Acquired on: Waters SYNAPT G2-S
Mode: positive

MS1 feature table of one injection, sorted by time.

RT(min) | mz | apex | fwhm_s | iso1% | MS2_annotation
11.91 | 552.804 | 4.1e3 | 14 | - |
11.91 | 555.335 | 3.0e3 | 14 | - |
11.91 | 471.261 | 2.7e3 | 14 | - |
11.91 | 596.333 | 2.1e3 | 18 | - |
11.91 | 556.304 | 1.8e3 | 13 | - |
11.91 | 456.773 | 1.6e3 | 11 | - |
11.91 | 448.259 | 1.5e3 | 26 | - |
11.94 | 584.354 | 7.6e4 | 11 | 53 |
11.94 | 575.841 | 5.0e4 | 11 | - |
11.94 | 493.273 | 3.7e3 | 16 | - |
11.94 | 594.818 | 2.8e3 | 11 | 50 |
11.94 | 578.320 | 2.1e3 | 11 | - |
11.94 | 564.820 | 1.9e3 | 13 | 75 |
11.97 | 532.314 | 2.1e4 | 20 | 46 |
11.97 | 523.801 | 1.9e4 | 20 | - |
11.97 | 567.328 | 1.8e4 | 11 | - |
11.97 | 194.154 | 9.2e3 | 9 | - |
11.97 | 583.330 | 8.8e3 | 17 | 54 |
11.97 | 635.370 | 8.4e3 | 13 | 69 |
11.97 | 515.286 | 5.6e3 | 11 | - |
11.97 | 626.857 | 3.9e3 | 13 | - |
11.97 | 574.818 | 3.6e3 | 19 | - |
11.97 | 586.832 | 2.8e3 | 13 | 52 |
11.97 | 616.832 | 2.0e3 | 13 | 65 |
11.97 | 525.305 | 1.7e3 | 21 | - |
11.97 | 586.307 | 1.5e3 | 13 | - |
11.97 | 378.554 | 1.3e3 | 11 | 65 |
12.01 | 606.367 | 7.6e4 | 13 | 55 |
12.01 | 597.854 | 4.0e4 | 13 | - |
12.01 | 589.341 | 1.0e4 | 13 | - |
12.01 | 657.382 | 4.6e3 | 11 | 64 |
12.01 | 393.230 | 3.6e3 | 11 | 47 |
12.01 | 480.275 | 2.7e3 | 22 | 36 |
12.01 | 596.830 | 2.0e3 | 20 | - |
12.01 | 648.872 | 1.8e3 | 17 | - |
12.01 | 478.785 | 1.8e3 | 11 | - |
12.01 | 531.788 | 1.5e3 | 15 | - |
12.01 | 522.775 | 1.4e3 | 9 | - |
12.06 | 628.380 | 5.7e4 | 11 | 57 |
12.06 | 554.328 | 2.9e4 | 22 | 52 |
12.06 | 545.813 | 2.4e4 | 15 | - |
12.06 | 611.353 | 7.1e3 | 11 | - |
12.06 | 407.905 | 7.0e3 | 11 | 66 |
12.06 | 537.301 | 6.1e3 | 11 | - |
12.06 | 605.343 | 5.9e3 | 22 | 62 |
12.06 | 89.060 | 3.1e3 | 31 | - |
12.06 | 177.112 | 3.1e3 | 31 | 12 |
12.06 | 608.843 | 2.8e3 | 13 | 48 |
12.06 | 471.760 | 2.5e3 | 17 | 48 |
12.06 | 679.394 | 2.0e3 | 13 | 32 |
12.06 | 195.123 | 1.6e3 | 31 | - |
12.06 | 459.280 | 1.5e3 | 19 | - |
12.06 | 327.201 | 1.3e3 | 29 | - |
12.10 | 576.341 | 3.5e4 | 19 | 53 |
12.10 | 619.867 | 2.6e4 | 11 | - |
12.10 | 567.827 | 2.1e4 | 15 | - |
12.10 | 502.287 | 6.2e3 | 24 | 46 |
12.10 | 133.086 | 5.7e3 | 29 | 8 |
12.10 | 493.772 | 5.3e3 | 13 | - |
12.10 | 627.355 | 4.4e3 | 19 | 67 |
12.10 | 559.312 | 3.9e3 | 11 | - |
12.10 | 553.302 | 3.7e3 | 21 | - |
12.10 | 413.581 | 3.1e3 | 11 | 65 |
12.10 | 500.797 | 1.9e3 | 11 | - |
12.10 | 630.859 | 1.8e3 | 15 | 89 |
12.10 | 415.254 | 1.7e3 | 27 | - |
12.10 | 239.149 | 1.6e3 | 26 | - |
12.13 | 650.393 | 3.3e4 | 13 | 59 |
12.13 | 641.880 | 1.6e4 | 13 | - |
12.13 | 524.299 | 1.2e4 | 23 | 54 |
12.13 | 422.580 | 8.6e3 | 13 | 60 |
12.13 | 428.256 | 5.2e3 | 13 | 57 |
12.13 | 633.368 | 4.3e3 | 13 | - |
12.13 | 575.314 | 3.5e3 | 15 | - |
12.13 | 480.798 | 2.8e3 | 6 | - |
12.13 | 649.368 | 2.3e3 | 35 | 53 |
12.13 | 531.320 | 2.3e3 | 8 | - |
12.13 | 371.227 | 1.8e3 | 23 | 20 |
12.13 | 428.923 | 1.6e3 | 10 | - |
12.13 | 433.932 | 1.5e3 | 13 | 52 |
12.13 | 651.896 | 1.5e3 | 17 | - |
12.13 | 578.817 | 1.4e3 | 17 | 53 |
12.13 | 638.842 | 1.4e3 | 15 | 97 |
12.13 | 618.839 | 1.3e3 | 19 | - |
12.16 | 598.353 | 3.0e4 | 21 | 59 |
12.16 | 672.406 | 1.6e4 | 13 | 67 |
12.16 | 208.170 | 1.4e4 | 8 | - |
12.16 | 589.840 | 1.4e4 | 19 | - |
12.16 | 515.785 | 6.8e3 | 17 | - |
12.16 | 663.893 | 5.5e3 | 13 | - |
12.16 | 442.931 | 4.6e3 | 13 | 107 |
12.16 | 503.306 | 2.9e3 | 8 | - |
12.16 | 597.327 | 2.8e3 | 15 | 41 |
12.16 | 233.078 | 2.0e3 | 8 | - |
12.16 | 448.609 | 1.8e3 | 15 | 96 |
12.16 | 149.060 | 1.7e3 | 8 | - |
12.20 | 620.366 | 2.1e4 | 21 | 59 |
12.20 | 546.312 | 1.7e4 | 21 | 50 |
12.20 | 537.798 | 9.0e3 | 15 | - |
12.20 | 511.326 | 8.4e3 | 7 | - |
12.20 | 694.419 | 8.1e3 | 11 | 62 |
12.20 | 611.852 | 7.9e3 | 19 | - |
12.20 | 437.256 | 6.9e3 | 13 | 68 |
12.20 | 457.606 | 5.1e3 | 9 | 69 |
12.20 | 502.812 | 4.9e3 | 7 | 15 |
12.20 | 655.376 | 2.3e3 | 11 | - |
12.20 | 463.281 | 2.3e3 | 13 | 94 |
12.20 | 581.328 | 2.0e3 | 11 | - |
12.23 | 568.325 | 1.5e4 | 21 | 61 |
12.23 | 642.379 | 1.1e4 | 17 | 62 |
12.23 | 533.338 | 9.1e3 | 9 | - |
12.23 | 559.810 | 6.5e3 | 13 | - |
12.23 | 451.931 | 6.3e3 | 11 | 51 |
12.23 | 494.270 | 3.0e3 | 23 | 41 |
12.23 | 685.904 | 2.6e3 | 11 | - |
12.23 | 477.957 | 2.6e3 | 11 | - |
12.23 | 466.605 | 2.3e3 | 9 | 74 |
12.29 | 633.866 | 3.7e3 | 17 | - |
12.29 | 472.282 | 3.4e3 | 13 | 55 |
12.29 | 524.825 | 2.9e3 | 9 | - |
12.29 | 716.433 | 2.7e3 | 11 | 70 |
12.29 | 486.957 | 1.8e3 | 10 | 75 |
12.29 | 619.337 | 1.4e3 | 16 | 64 |
12.32 | 590.338 | 1.3e4 | 18 | 53 |
12.32 | 664.391 | 6.1e3 | 16 | 66 |
12.32 | 516.284 | 4.9e3 | 22 | 46 |
12.32 | 581.823 | 4.1e3 | 14 | - |
12.32 | 516.779 | 2.1e3 | 14 | - |
12.32 | 738.446 | 1.3e3 | 12 | 76 |
12.35 | 612.350 | 1.1e4 | 17 | 53 |
12.35 | 577.364 | 6.3e3 | 6 | 46 |
12.35 | 538.296 | 5.1e3 | 23 | 56 |
12.35 | 686.404 | 3.1e3 | 14 | 48 |
12.35 | 603.835 | 2.5e3 | 12 | - |
12.35 | 655.876 | 1.8e3 | 18 | - |
12.40 | 625.846 | 1.7e3 | 8 | - |
12.43 | 634.361 | 7.1e3 | 10 | 57 |
12.43 | 664.384 | 1.5e3 | 6 | - |
12.43 | 560.309 | 6.1e3 | 18 | 64 |
12.43 | 599.377 | 3.4e3 | 6 | 22 |
12.43 | 621.394 | 1.4e3 | 1 | - |
12.43 | 194.154 | 1.3e3 | 8 | - |
12.45 | 656.376 | 5.3e3 | 7 | 61 |
12.45 | 634.862 | 2.8e3 | 7 | - |
12.45 | 621.388 | 2.1e3 | 4 | 60 |
12.45 | 208.170 | 1.9e3 | 5 | 23 |
12.46 | 582.321 | 6.2e3 | 13 | 56 |
12.50 | 604.333 | 4.7e3 | 9 | - |
12.50 | 226.180 | 2.4e3 | 7 | 22 |
12.50 | 597.855 | 1.6e3 | 2 | - |
12.50 | 307.201 | 1.3e3 | 5 | 26 |
12.51 | 509.884 | 2.9e3 | 5 | 65 |
12.51 | 678.388 | 2.5e3 | 7 | 84 |
12.53 | 530.278 | 1.5e3 | 7 | 51 |
12.53 | 626.847 | 1.7e3 | 7 | - |
12.53 | 643.402 | 1.5e3 | 3 | 52 |
12.54 | 604.836 | 2.5e3 | 12 | 20 |
12.56 | 626.346 | 3.1e3 | 8 | - |
12.57 | 648.359 | 1.8e3 | 5 | 76 |
12.57 | 552.292 | 1.6e3 | 6 | 61 |
12.60 | 620.363 | 1.4e3 | 8 | - |
12.62 | 284.961 | 5.3e3 | 4 | 10 |
12.62 | 222.969 | 1.9e3 | 4 | - |
12.62 | 648.361 | 1.4e3 | 5 | - |
12.63 | 566.425 | 7.0e3 | 5 | 64 |
12.64 | 288.955 | 1.5e3 | 4 | - |
12.73 | 226.180 | 1.3e4 | 5 | 14 |
12.73 | 209.154 | 8.8e3 | 5 | 16 |
12.73 | 248.162 | 3.8e3 | 5 | 16 |
12.74 | 622.967 | 1.7e3 | 3 | 95 |
12.75 | 606.367 | 1.8e3 | 16 | 19 |
12.77 | 270.963 | 3.2e3 | 5 | - |
12.78 | 268.966 | 2.6e3 | 5 | - |
12.82 | 576.335 | 1.5e3 | 2 | - |
12.86 | 277.040 | 2.5e3 | 4 | 17 |
12.86 | 191.988 | 1.4e3 | 3 | - |
12.87 | 299.022 | 1.5e3 | 3 | 14 |
12.89 | 236.168 | 2.6e3 | 19 | 21 |
12.92 | 584.354 | 1.5e3 | 7 | - |
12.94 | 194.154 | 1.1e4 | 4 | 15 |
12.94 | 212.164 | 2.3e3 | 4 | - |
12.99 | 584.354 | 1.4e3 | 4 | 34 |
12.99 | 606.361 | 1.4e3 | 2 | - |
13.05 | 212.164 | 2.3e3 | 5 | - |
13.06 | 252.157 | 1.3e3 | 3 | - |
13.11 | 584.350 | 1.3e3 | 2 | - |
13.18 | 149.024 | 1.5e3 | 6 | 17 |
13.18 | 254.211 | 1.3e3 | 6 | - |
13.26 | 163.076 | 1.6e3 | 6 | - |
13.30 | 144.139 | 2.0e3 | 4 | 16 |
13.31 | 628.379 | 1.3e3 | 24 | - |
13.33 | 310.201 | 2.0e3 | 3 | - |
13.34 | 261.110 | 5.1e3 | 8 | 17 |
13.36 | 192.139 | 2.5e3 | 4 | 15 |
13.44 | 163.039 | 1.3e4 | 5 | 8 |
13.45 | 149.024 | 6.4e3 | 5 | 12 |
13.56 | 208.170 | 9.0e3 | 4 | 14 |
13.56 | 198.185 | 2.9e3 | 4 | 17 |
13.56 | 163.149 | 2.7e3 | 4 | 14 |
13.56 | 226.180 | 1.9e4 | 4 | 15 |
13.56 | 266.172 | 8.8e3 | 4 | 15 |
13.57 | 180.175 | 6.3e3 | 4 | - |
13.57 | 181.159 | 1.6e3 | 4 | 19 |
13.59 | 210.185 | 2.3e3 | 4 | 23 |
13.63 | 282.204 | 1.8e3 | 4 | - |
13.67 | 158.154 | 2.0e3 | 3 | - |
13.67 | 250.178 | 1.3e3 | 4 | 19 |
13.69 | 279.093 | 1.4e3 | 6 | - |
13.73 | 209.165 | 3.7e3 | 5 | 14 |
13.74 | 294.206 | 2.2e3 | 4 | - |
13.77 | 238.180 | 2.0e3 | 2 | - |
13.78 | 377.262 | 5.6e3 | 4 | - |
13.78 | 292.201 | 1.6e3 | 3 | - |
13.78 | 393.284 | 1.4e3 | 4 | 24 |
13.79 | 376.259 | 2.6e4 | 4 | - |
13.80 | 249.185 | 1.4e3 | 4 | - |
13.83 | 387.179 | 7.7e3 | 5 | 23 |
13.83 | 105.070 | 5.5e3 | 5 | 10 |
13.84 | 425.136 | 3.9e3 | 4 | 18 |
13.84 | 409.161 | 2.8e3 | 4 | 24 |
13.85 | 293.136 | 4.2e3 | 5 | 20 |
13.85 | 253.143 | 1.6e3 | 6 | 19 |
13.85 | 294.206 | 1.5e3 | 4 | 15 |
13.86 | 185.118 | 2.2e3 | 5 | 20 |
13.86 | 313.180 | 2.0e3 | 4 | 26 |
13.87 | 225.149 | 1.9e3 | 4 | 18 |
13.92 | 212.201 | 4.7e3 | 5 | 13 |
13.92 | 273.254 | 3.0e3 | 4 | 19 |
13.97 | 158.154 | 5.3e3 | 4 | 8 |
13.98 | 174.992 | 2.3e3 | 6 | - |
13.98 | 98.985 | 2.7e3 | 6 | - |
13.98 | 251.000 | 1.6e3 | 3 | - |
14.02 | 195.138 | 3.0e3 | 5 | - |
14.03 | 269.174 | 2.5e3 | 4 | - |
14.04 | 209.154 | 9.1e3 | 4 | 14 |
14.07 | 212.201 | 4.8e3 | 5 | 18 |
14.07 | 225.149 | 2.7e3 | 4 | 19 |
14.11 | 297.217 | 1.8e3 | 4 | - |
14.12 | 309.203 | 2.1e3 | 7 | - |
14.12 | 277.177 | 1.5e3 | 7 | - |
14.15 | 310.202 | 5.3e3 | 3 | - |
14.15 | 219.174 | 1.6e3 | 4 | 19 |
14.18 | 161.096 | 1.3e3 | 4 | - |
14.21 | 171.138 | 2.7e3 | 5 | 13 |
14.22 | 393.086 | 2.8e3 | 5 | 19 |
14.22 | 449.147 | 2.5e3 | 5 | 18 |
14.26 | 253.143 | 1.4e3 | 6 | - |
14.28 | 265.179 | 2.6e3 | 4 | - |
14.29 | 127.112 | 2.6e3 | 4 | 11 |
14.29 | 285.093 | 1.3e3 | 4 | 17 |
14.31 | 454.245 | 1.4e3 | 4 | - |
14.32 | 105.034 | 2.0e3 | 4 | - |
14.33 | 149.060 | 8.4e3 | 4 | 9 |
14.33 | 337.104 | 5.3e3 | 4 | 19 |
14.34 | 219.187 | 3.9e3 | 5 | - |
14.35 | 209.154 | 2.7e3 | 4 | - |
14.36 | 423.140 | 1.4e3 | 4 | 40 |
14.39 | 277.179 | 1.6e3 | 3 | 22 |
14.39 | 221.117 | 2.9e3 | 4 | 14 |
14.45 | 239.162 | 5.8e3 | 5 | 14 |
14.46 | 127.112 | 3.1e3 | 6 | 12 |
14.47 | 310.200 | 1.7e3 | 6 | 26 |
14.47 | 437.218 | 1.4e3 | 5 | - |
14.49 | 163.039 | 6.2e3 | 6 | 9 |
14.49 | 149.024 | 2.7e3 | 7 | - |
14.50 | 172.170 | 3.6e3 | 4 | - |
14.53 | 228.268 | 2.5e3 | 4 | - |
14.58 | 229.086 | 4.8e3 | 3 | 16 |
14.58 | 209.165 | 4.1e3 | 3 | - |
14.58 | 274.274 | 2.0e3 | 4 | 21 |
14.61 | 308.207 | 1.3e3 | 18 | - |
14.64 | 387.192 | 2.1e3 | 4 | 18 |
14.65 | 214.253 | 3.7e3 | 4 | 18 |
14.65 | 331.130 | 1.4e3 | 2 | - |
14.69 | 818.358 | 1.5e3 | 6 | 48 |
14.70 | 432.884 | 1.6e3 | 5 | - |
14.70 | 428.890 | 1.3e3 | 4 | - |
14.71 | 200.237 | 2.6e3 | 4 | - |
14.71 | 823.309 | 1.7e3 | 5 | 47 |
14.75 | 354.284 | 1.0e4 | 5 | 21 |
14.75 | 285.290 | 7.2e3 | 5 | 24 |
14.75 | 103.076 | 4.4e3 | 4 | 6 |
14.75 | 175.133 | 3.9e3 | 4 | - |
14.75 | 271.275 | 1.8e3 | 6 | 20 |
14.75 | 359.238 | 1.6e3 | 5 | - |
14.76 | 327.078 | 5.7e3 | 5 | 22 |
14.78 | 230.248 | 1.3e5 | 5 | 13 |
14.78 | 459.487 | 6.7e3 | 3 | 33 |
14.78 | 212.238 | 2.7e3 | 4 | - |
14.78 | 575.191 | 1.7e3 | 3 | 29 |
14.80 | 209.164 | 2.0e3 | 3 | 12 |
14.81 | 240.232 | 2.5e5 | 4 | 14 |
14.81 | 301.285 | 2.1e5 | 4 | 16 |
14.81 | 530.523 | 1.5e3 | 2 | 34 |
14.81 | 209.154 | 2.7e3 | 3 | 20 |
14.81 | 323.267 | 1.3e3 | 4 | - |
14.83 | 105.034 | 1.5e3 | 7 | - |
14.85 | 272.258 | 1.3e4 | 5 | 17 |
14.85 | 449.789 | 1.4e3 | 20 | - |
14.87 | 221.118 | 1.6e3 | 5 | - |
14.89 | 235.169 | 9.7e3 | 6 | 18 |
14.89 | 161.096 | 5.6e3 | 6 | 11 |
14.89 | 277.179 | 2.4e3 | 7 | - |
14.89 | 203.107 | 1.7e3 | 8 | - |
14.92 | 304.299 | 9.6e4 | 6 | 20 |
14.92 | 212.237 | 3.6e3 | 6 | 17 |
14.92 | 281.172 | 3.3e3 | 5 | - |
14.92 | 139.112 | 1.6e3 | 5 | - |
14.95 | 575.193 | 4.2e3 | 5 | - |
14.95 | 395.205 | 3.7e3 | 7 | 24 |
14.95 | 484.252 | 1.6e3 | 6 | 35 |
14.96 | 249.186 | 1.9e3 | 6 | - |
15.00 | 240.232 | 5.2e5 | 5 | 14 |
15.00 | 343.295 | 1.1e5 | 5 | 20 | C19H39N2O3+
15.00 | 365.277 | 2.5e4 | 5 | 18 | C19H38N2O3 [M+Na]+
15.00 | 381.251 | 5.6e3 | 5 | 21 |
15.02 | 253.143 | 5.8e3 | 5 | 18 |
15.02 | 361.161 | 1.4e3 | 4 | 24 |
15.03 | 163.076 | 8.0e3 | 5 | 13 |
15.03 | 365.135 | 6.3e3 | 5 | 20 |
15.03 | 105.034 | 5.2e3 | 5 | 11 |
15.05 | 381.110 | 1.3e3 | 4 | - |
15.11 | 161.096 | 3.0e3 | 6 | 15 |
15.11 | 177.091 | 1.8e3 | 6 | 16 |
15.11 | 249.184 | 1.3e3 | 6 | - |
15.17 | 163.039 | 9.9e4 | 10 | 8 |
15.17 | 335.125 | 3.8e4 | 6 | 16 |
15.17 | 149.024 | 3.8e4 | 8 | 7 |
15.17 | 351.099 | 8.7e3 | 7 | 19 |
15.17 | 135.044 | 3.7e3 | 11 | - |
15.17 | 133.029 | 3.6e3 | 10 | - |
15.17 | 121.029 | 3.5e3 | 10 | - |
15.17 | 91.055 | 3.2e3 | 6 | 5 |
15.17 | 205.086 | 1.6e3 | 4 | - |
15.20 | 98.984 | 2.5e3 | 5 | - |
15.22 | 288.253 | 3.2e3 | 4 | 20 |
15.22 | 310.235 | 2.5e3 | 4 | - |
15.22 | 732.542 | 1.6e3 | 6 | 49 |
15.26 | 301.140 | 9.6e3 | 4 | 17 |
15.27 | 256.300 | 2.7e3 | 4 | 15 |
15.32 | 350.253 | 2.4e3 | 39 | - |
15.32 | 355.223 | 2.2e3 | 4 | - |
15.32 | 244.227 | 1.6e4 | 5 | 16 |
15.32 | 266.209 | 1.1e4 | 5 | 17 |
15.32 | 227.200 | 3.9e3 | 5 | 14 |
15.32 | 226.217 | 1.4e3 | 3 | - |
15.38 | 273.184 | 6.6e3 | 7 | 19 |
15.38 | 200.201 | 5.4e3 | 6 | - |
15.41 | 399.250 | 4.3e4 | 6 | 20 |
15.41 | 299.161 | 1.1e4 | 6 | 10 |
15.41 | 199.073 | 2.8e3 | 6 | - |
15.41 | 421.232 | 2.8e3 | 6 | 18 |
15.45 | 271.190 | 2.5e3 | 6 | 21 |
15.48 | 498.396 | 1.6e3 | 4 | - |
15.48 | 313.321 | 1.4e3 | 5 | - |
15.49 | 252.159 | 1.3e3 | 3 | - |
15.52 | 258.279 | 8.6e4 | 4 | 16 |
15.52 | 515.549 | 2.8e3 | 4 | 41 |
15.54 | 281.247 | 1.5e3 | 9 | - |
15.54 | 395.239 | 3.0e3 | 8 | 25 |
15.54 | 263.237 | 1.4e3 | 11 | - |
15.55 | 214.216 | 2.4e3 | 3 | - |
15.57 | 268.263 | 2.1e4 | 5 | 20 |
15.58 | 329.316 | 2.0e4 | 5 | 20 |
15.58 | 332.331 | 3.7e5 | 6 | 21 | C23H42N+
15.62 | 198.991 | 2.1e4 | 6 | - |
15.62 | 240.268 | 1.3e4 | 7 | 17 |
15.62 | 423.240 | 1.2e4 | 6 | 8 |
15.62 | 445.222 | 1.1e4 | 6 | 23 |
15.62 | 311.116 | 1.1e4 | 6 | 12 |
15.62 | 180.980 | 9.4e3 | 6 | - |
15.62 | 440.267 | 8.3e3 | 6 | 22 |
15.62 | 332.407 | 5.9e3 | 5 | - |
15.62 | 461.193 | 4.6e3 | 6 | - |
15.62 | 71.086 | 3.8e3 | 6 | - |
15.62 | 467.203 | 3.7e3 | 6 | - |
15.62 | 483.177 | 2.7e3 | 6 | - |
15.62 | 867.453 | 1.9e3 | 6 | - |
15.62 | 99.008 | 1.5e3 | 6 | - |
15.62 | 333.097 | 1.4e3 | 7 | - |
15.62 | 113.132 | 1.3e3 | 6 | - |
15.62 | 332.358 | 1.3e3 | 5 | - |
15.66 | 293.210 | 2.1e3 | 14 | - |
15.67 | 319.284 | 2.2e3 | 4 | 20 |
15.67 | 341.267 | 1.6e3 | 3 | - |
15.67 | 365.268 | 1.3e3 | 5 | - |
15.69 | 309.203 | 2.3e3 | 5 | 20 |
15.69 | 111.118 | 1.5e3 | 5 | - |
15.71 | 300.289 | 1.9e4 | 4 | 24 |
15.74 | 363.310 | 7.9e3 | 5 | 20 |
15.74 | 282.279 | 3.0e3 | 4 | 23 |
15.74 | 380.337 | 1.4e3 | 3 | 29 |
15.75 | 385.292 | 2.6e3 | 4 | - |
15.80 | 326.378 | 1.8e4 | 8 | 21 | C22H48N+
15.80 | 407.336 | 1.0e4 | 8 | - |
15.80 | 424.362 | 6.5e3 | 8 | - |
15.85 | 468.388 | 1.8e4 | 9 | 23 |
15.85 | 451.361 | 6.9e3 | 9 | - |
15.88 | 268.263 | 7.3e4 | 8 | 16 |
15.88 | 371.326 | 2.5e4 | 8 | 25 |
